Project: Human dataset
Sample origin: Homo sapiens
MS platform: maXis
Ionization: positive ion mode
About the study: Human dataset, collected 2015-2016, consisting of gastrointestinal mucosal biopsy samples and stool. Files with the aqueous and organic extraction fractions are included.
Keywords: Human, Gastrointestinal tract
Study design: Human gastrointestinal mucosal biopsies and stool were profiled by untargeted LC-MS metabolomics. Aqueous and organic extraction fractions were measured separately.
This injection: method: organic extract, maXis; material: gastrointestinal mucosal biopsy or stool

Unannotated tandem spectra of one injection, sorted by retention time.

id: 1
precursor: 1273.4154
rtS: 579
productMz: [637.2118, 581.1573, 638.2150, 582.1602, 639.2155, 525.1030, 583.1606]
intensity: [9999, 3369, 3259, 996, 711, 291, 201]

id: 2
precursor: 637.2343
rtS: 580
productMz: [581.1760, 336.9850, 393.0412, 525.1189, 582.1783, 637.2311, 526.1218, 147.0999, 469.0627, 239.0190, 394.0431, 583.1800, 337.9872, 295.0749, 470.0661, 189.1413]
intensity: [9999, 4899, 4096, 4033, 2702, 2367, 1172, 1048, 967, 636, 621, 521, 503, 253, 223, 206]

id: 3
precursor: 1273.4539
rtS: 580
productMz: [637.2307, 581.1746, 638.2333, 582.1778, 639.2369, 525.1169, 526.1174, 659.2073, 581.2391, 393.0400, 583.1779, 336.9837]
intensity: [9999, 4968, 4087, 1653, 915, 490, 281, 277, 265, 237, 221, 205]

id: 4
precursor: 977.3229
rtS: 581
productMz: [659.2077, 660.2130, 637.2277, 581.1697, 661.2130, 638.2319, 525.1180, 639.2446, 677.2137, 678.2147, 470.0988, 337.2371]
intensity: [9999, 3725, 1819, 973, 879, 605, 397, 287, 287, 235, 207, 204]

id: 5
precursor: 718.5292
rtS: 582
productMz: [184.0629, 185.0669, 718.5371, 186.0650, 579.4965, 236.0676, 621.9896, 339.2693, 449.3241, 334.2069, 582.4533, 322.6729, 432.2609, 603.4787, 305.9672, 480.0417, 100.0753, 111.1094, 134.0945, 166.0515, 392.2849, 539.9833, 187.0763, 716.3058, 163.9690, 363.4240, 645.4598, 656.8364]
intensity: [9999, 1383, 1042, 915, 837, 730, 701, 682, 662, 652, 652, 633, 633, 623, 613, 613, 604, 604, 604, 604, 604, 584, 574, 574, 565, 555, 555, 555]

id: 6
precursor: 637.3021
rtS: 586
productMz: [581.2382, 225.0295, 337.0227, 393.0875, 337.1556, 525.1722, 281.0950, 297.1256, 523.1611, 637.2957, 580.2412, 582.2450, 526.1724, 177.1247, 583.2396, 579.2150, 198.0413, 293.1140, 145.0663, 324.8633, 298.1372, 367.1728, 368.8353, 167.0347, 97.0992, 527.1934, 185.0013, 381.0127]
intensity: [9999, 5707, 4191, 4172, 3672, 3112, 3054, 2973, 2915, 2634, 2295, 2275, 1816, 1577, 1537, 1457, 1398, 1377, 1357, 1338, 1317, 1317, 1317, 1297, 1277, 1277, 1257, 1218]

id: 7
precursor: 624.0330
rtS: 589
productMz: [622.0291, 540.0054, 477.9888, 558.0161, 393.9695, 455.9863, 475.9920, 624.0349, 331.9538, 541.0089, 351.9572, 413.9749, 415.9724]
intensity: [9999, 1304, 508, 392, 385, 366, 287, 257, 239, 224, 203, 202, 200]

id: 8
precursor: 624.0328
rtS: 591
productMz: [622.0289, 540.0053, 477.9877, 558.0148, 475.9913, 393.9691, 455.9865, 624.0311, 413.9763, 541.0075]
intensity: [9999, 1318, 520, 437, 422, 328, 304, 282, 262, 215]

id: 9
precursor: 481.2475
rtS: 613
productMz: [481.2468, 375.2177, 339.1955, 357.2169, 341.3178, 149.0135, 444.8958, 110.0563, 232.8828, 338.1925, 339.2907, 320.9094, 426.1906, 478.3170, 292.0791, 219.1676, 249.9659, 251.2435, 146.0174, 171.9960, 479.2552, 337.1770, 443.2496, 374.2146, 222.0550, 162.9420, 319.6537, 369.1676]
intensity: [9999, 3510, 3142, 2795, 1986, 1893, 1825, 1662, 1571, 1571, 1501, 1432, 1432, 1409, 1385, 1362, 1362, 1362, 1339, 1339, 1339, 1316, 1316, 1293, 1271, 1247, 1247, 1247]

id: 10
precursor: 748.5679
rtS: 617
productMz: [184.0711, 605.5436, 606.5441, 185.0739, 748.5695, 184.1069, 341.3026, 204.0338, 447.3515, 85.0403, 128.8501, 563.5268, 151.0498, 606.6478, 605.4342, 291.2308, 323.2927, 653.4907, 475.1654, 484.2294, 605.3782, 421.7508, 435.3460, 571.8717, 247.2348, 207.0145, 266.2557, 310.3371]
intensity: [9999, 4426, 2842, 1510, 1108, 669, 618, 550, 543, 536, 536, 536, 521, 499, 491, 476, 476, 469, 454, 454, 454, 446, 446, 439, 431, 417, 417, 417]

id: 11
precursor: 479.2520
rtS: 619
productMz: [479.2534, 357.1950, 355.1771, 219.1607, 339.2794, 293.8901, 420.4938, 292.7939, 109.0978, 256.0505, 339.2354, 213.9308, 249.1071, 306.1602, 114.9545, 351.2382, 227.2138, 252.9398, 376.2166, 461.4257, 140.0228, 265.0047, 276.0743, 375.2047, 312.9623, 339.1847, 110.1008, 141.9677]
intensity: [9999, 2531, 1393, 1218, 1139, 1092, 1060, 1012, 997, 997, 949, 934, 934, 886, 870, 870, 854, 854, 854, 854, 839, 823, 823, 823, 807, 807, 791, 791]

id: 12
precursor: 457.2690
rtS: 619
productMz: [401.2109, 345.1473, 289.0913, 402.2144, 184.0639, 243.8924, 245.8862, 346.1521, 124.9958, 183.0433, 141.0101, 171.1026, 293.1171, 364.1699, 95.0834, 269.9329, 219.1695, 111.0204, 147.1154, 199.1275, 252.0680, 412.3288, 170.9935, 363.2753, 192.9714, 357.1901, 455.3375, 175.9703]
intensity: [9999, 4782, 4506, 3227, 2106, 1476, 1417, 1417, 1359, 1359, 1339, 1318, 1318, 1318, 1260, 1260, 1200, 1181, 1161, 1161, 1161, 1161, 1142, 1142, 1122, 1102, 1102, 1083]

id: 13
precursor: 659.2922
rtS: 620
productMz: [659.2924, 240.2246, 416.8036, 226.0587, 504.3187, 204.1262, 391.1384, 477.1271, 383.1678, 502.6729, 213.0277, 462.2099, 175.1410, 307.1367, 163.1352, 313.0215, 341.1117, 125.0653, 184.0612, 279.1208, 185.0255, 342.1331, 643.5725, 239.0953, 503.9795, 560.6237, 233.1455, 354.1752]
intensity: [9999, 238, 208, 188, 188, 185, 185, 185, 182, 180, 174, 171, 168, 168, 166, 166, 163, 160, 160, 160, 157, 157, 157, 154, 154, 154, 152, 152]

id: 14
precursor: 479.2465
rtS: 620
productMz: [479.2450, 357.1845, 339.1715, 342.2103, 339.2786, 253.0092, 332.2383, 375.1995, 477.4137, 155.0008, 114.9764, 199.0997, 279.9284, 341.2843, 122.1021, 156.9371, 251.7682, 127.9808, 218.9107, 337.1000, 276.9334, 286.8279, 476.3502, 131.0846, 151.1448, 206.9245, 322.3353, 155.9799]
intensity: [9999, 1423, 1119, 1070, 1034, 937, 876, 827, 803, 779, 767, 754, 742, 718, 705, 693, 693, 681, 681, 681, 669, 657, 657, 644, 644, 644, 644, 632]

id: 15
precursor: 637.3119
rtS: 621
productMz: [353.1716, 581.2501, 165.0245, 637.3118, 241.0542, 297.1115, 354.1750, 239.0683, 229.0858, 173.0307, 282.1243, 240.0706, 525.1918, 291.3023, 432.3172, 527.1995, 184.0685, 298.1200, 336.0899, 452.7421, 135.0674, 237.0894, 196.0209, 582.2473, 116.9564, 386.2580, 583.2629, 317.1850]
intensity: [9999, 6186, 5019, 4956, 3725, 1987, 1665, 1142, 1081, 1068, 994, 956, 956, 944, 944, 944, 907, 894, 857, 832, 820, 820, 807, 807, 795, 795, 782, 758]

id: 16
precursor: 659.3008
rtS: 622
productMz: [659.3010, 147.0882, 278.9913, 618.3315, 514.0892, 519.9603, 383.0633, 484.7042, 179.1005, 184.8883, 163.0153, 256.0629, 442.2313, 340.1802, 381.1943, 292.1001, 184.0637, 337.1915, 125.0357, 600.3302, 248.9374, 529.3986, 413.8311, 160.9812, 310.8416, 445.3383, 505.3920, 361.2281]
intensity: [9999, 374, 363, 356, 327, 268, 257, 253, 246, 246, 242, 239, 239, 235, 235, 231, 228, 228, 220, 220, 217, 217, 213, 209, 209, 209, 209, 206]

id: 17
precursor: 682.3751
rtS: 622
productMz: [637.3185, 353.1725, 165.0228, 581.2526, 638.3170, 643.2657, 526.2062, 341.1928, 639.3245, 401.0684, 525.1899, 297.1146, 511.2743, 269.1362, 170.0147, 622.0073, 142.0053, 224.1319, 96.9981, 582.2679, 155.9867, 229.0869, 112.8858, 638.7733, 119.0826, 193.0318, 527.1946, 188.1228]
intensity: [9999, 4960, 4941, 3928, 3352, 2549, 2298, 2203, 1897, 1820, 1800, 1705, 1648, 1551, 1532, 1456, 1417, 1360, 1283, 1283, 1265, 1245, 1226, 1188, 1169, 1169, 1149, 1130]

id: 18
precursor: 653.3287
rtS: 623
productMz: [653.3289, 597.2641, 367.1997, 353.1811, 637.3325, 447.1664, 337.1936, 598.2704, 161.0331, 311.1401, 391.0999, 283.1400, 312.1329, 255.0771, 293.1295, 385.2064, 335.1754, 541.2065, 241.0905, 368.2013, 147.0242, 599.2719, 349.1863, 448.1674, 215.1846, 225.0722, 241.1922, 227.0797]
intensity: [9999, 1485, 1299, 795, 693, 682, 624, 595, 456, 384, 340, 327, 319, 313, 308, 306, 300, 285, 256, 242, 240, 237, 229, 227, 208, 206, 198, 187]

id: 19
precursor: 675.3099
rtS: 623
productMz: [675.3090, 310.1581, 338.1877, 643.2789, 619.2491, 407.1974, 339.3016, 630.4460, 643.3600, 346.1941, 377.1801, 229.1465, 253.9707, 673.4023, 367.2016, 588.4810, 220.9997, 341.3000, 144.9013, 202.0005, 141.9708, 330.6650, 456.6873, 522.8002, 495.0986, 581.2415, 526.9489, 146.9086]
intensity: [9999, 818, 493, 465, 341, 333, 292, 292, 281, 276, 265, 260, 260, 256, 253, 253, 249, 249, 244, 244, 240, 240, 240, 236, 232, 232, 228, 224]

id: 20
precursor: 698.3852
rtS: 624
productMz: [653.3263, 654.3337, 597.2743, 655.3424, 540.1027, 186.0774, 598.2855, 654.4350, 86.9260, 95.0835, 391.1014, 142.0158, 208.9095, 255.0740, 409.1957, 278.9946, 179.1074, 282.1209, 338.1794, 378.0237, 599.2880, 613.8027, 343.8385, 695.3604, 339.2869, 109.0255, 656.3376, 311.1294]
intensity: [9999, 3457, 1110, 932, 511, 475, 451, 439, 433, 404, 398, 392, 392, 392, 386, 380, 374, 374, 368, 368, 368, 368, 362, 362, 356, 350, 350, 345]

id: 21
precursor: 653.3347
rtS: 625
productMz: [653.3339, 597.2719, 367.2019, 447.1691, 353.1917, 337.1905, 385.2106, 598.2720, 368.2079, 293.1301, 283.1418, 311.1417, 255.0730, 297.1203, 184.0751, 161.0368, 354.1848, 249.0806, 281.1274, 338.1918, 366.2709, 184.8879, 165.0308, 198.0303, 227.0834, 621.3032, 251.1239, 305.9267]
intensity: [9999, 1322, 1211, 1194, 1156, 1109, 875, 859, 676, 654, 646, 591, 531, 501, 472, 395, 382, 331, 331, 331, 319, 315, 306, 302, 302, 302, 298, 298]

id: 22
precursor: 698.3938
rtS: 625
productMz: [653.3338, 654.3365, 624.3295, 315.1371, 417.1567, 597.2686, 353.1870, 264.2630, 433.2355, 140.9981, 655.3408, 143.0876, 209.1156, 426.3197, 186.0738, 135.1128, 276.2418, 329.1735, 623.3249, 371.0531, 393.1827, 415.2614, 446.3144, 663.4084, 281.1396, 316.1311, 320.0236, 368.3929]
intensity: [9999, 3051, 1639, 1330, 1315, 1315, 1266, 1250, 1233, 1185, 1169, 1071, 1023, 1023, 1006, 990, 990, 974, 974, 958, 958, 942, 925, 925, 909, 909, 909, 909]

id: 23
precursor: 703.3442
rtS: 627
productMz: [184.0732, 393.1783, 703.3420, 439.1410, 440.1407, 339.2812, 338.1905, 563.5374, 167.9789, 98.9827, 314.6835, 393.2737, 437.3145, 227.1280, 193.9506, 509.7840, 645.3546, 183.1163, 193.0824, 277.1376, 397.8834, 357.2013, 167.0039, 214.9447, 482.8096, 140.9413, 142.0066, 188.0091]
intensity: [9999, 7870, 6074, 5390, 2666, 2231, 2004, 1653, 1632, 1570, 1446, 1446, 1446, 1405, 1384, 1363, 1363, 1322, 1322, 1322, 1322, 1240, 1198, 1198, 1198, 1178, 1178, 1178]

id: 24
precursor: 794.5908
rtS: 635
productMz: [184.0718, 606.5414, 605.5453, 185.0751, 607.5470, 339.2781, 352.2852, 152.1533, 459.2446, 235.2429, 656.5675, 477.6985, 519.3820, 124.9980, 201.0095, 737.5280, 166.9942, 786.5798, 361.0429, 633.3524, 268.1547, 521.6495, 408.4189, 150.1299, 331.1233, 404.0680, 555.3501, 787.7286]
intensity: [9999, 2027, 1527, 1218, 1017, 686, 624, 594, 571, 540, 532, 486, 478, 470, 470, 470, 463, 447, 439, 439, 432, 432, 424, 416, 416, 416, 416, 416]

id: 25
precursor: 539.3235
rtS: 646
productMz: [539.3235, 184.0750, 215.9423, 361.9237, 299.1532, 355.1864, 359.1760, 392.2215, 194.8817, 340.2864, 374.0836, 459.3371, 201.1724, 350.1954, 167.9968, 485.2800, 218.0183, 418.7802, 492.3511, 123.1156, 240.0085, 483.2771, 264.2658, 319.2981, 404.9120, 478.4296, 234.9651, 193.0712]
intensity: [9999, 1136, 962, 962, 896, 829, 829, 829, 815, 802, 802, 802, 788, 788, 775, 775, 762, 762, 749, 722, 722, 722, 709, 709, 709, 709, 695, 682]

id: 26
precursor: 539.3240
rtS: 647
productMz: [539.3219, 483.2663, 219.1086, 279.1929, 123.1156, 425.3057, 211.9794, 366.2248, 537.3411, 151.9173, 407.2794, 211.0947, 318.3044, 390.1851, 402.0771, 167.0372, 329.2235, 407.7930, 375.7964, 246.9047, 281.1359, 537.2885, 104.0006, 155.0200, 294.1548, 304.9709, 443.1071, 114.0922]
intensity: [9999, 1116, 890, 855, 820, 820, 807, 807, 784, 772, 748, 736, 736, 736, 736, 701, 701, 689, 665, 653, 653, 653, 641, 641, 641, 641, 641, 629]

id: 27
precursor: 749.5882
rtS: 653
productMz: [184.0724, 185.0773, 605.5502, 606.5508, 125.0005, 204.0840, 749.5845, 141.1631, 611.5887, 310.3141, 366.1486, 308.2899, 607.5562, 327.2284, 161.0973, 603.5144, 167.1784, 184.0291, 109.0998, 151.1538, 157.0162, 185.1162, 104.1060, 371.1865, 747.3580, 309.3009, 423.2093, 439.9493]
intensity: [9999, 1689, 1054, 681, 377, 365, 336, 316, 295, 291, 291, 283, 283, 279, 275, 275, 271, 271, 267, 267, 262, 262, 258, 258, 258, 254, 254, 254]

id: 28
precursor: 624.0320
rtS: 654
productMz: [622.0286, 540.0048, 477.9873, 558.0157, 475.9915, 393.9697, 455.9865, 415.9735, 413.9765, 624.0338, 331.9521]
intensity: [9999, 1365, 604, 485, 433, 414, 362, 268, 251, 238, 227]

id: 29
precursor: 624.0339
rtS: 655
productMz: [622.0287, 540.0056, 477.9900, 558.0153, 475.9921, 624.0323, 393.9709, 455.9879, 415.9704]
intensity: [9999, 1108, 500, 422, 311, 298, 289, 248, 212]

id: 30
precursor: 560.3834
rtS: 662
productMz: [403.2019, 459.2635, 347.1396, 515.3287, 404.2078, 516.3306, 291.0757, 460.2682, 348.1427, 461.2740, 405.2008, 506.3514, 146.0917, 150.1365, 406.1969, 154.8468, 215.0475, 282.2768, 199.0214, 517.3361, 179.0264, 339.1945, 487.4678, 349.3143, 442.0698, 187.0045, 184.9146, 186.9148]
intensity: [9999, 7265, 4892, 3703, 2534, 2235, 1634, 1609, 1219, 926, 760, 536, 492, 472, 453, 415, 415, 415, 409, 409, 377, 370, 364, 358, 358, 351, 345, 345]
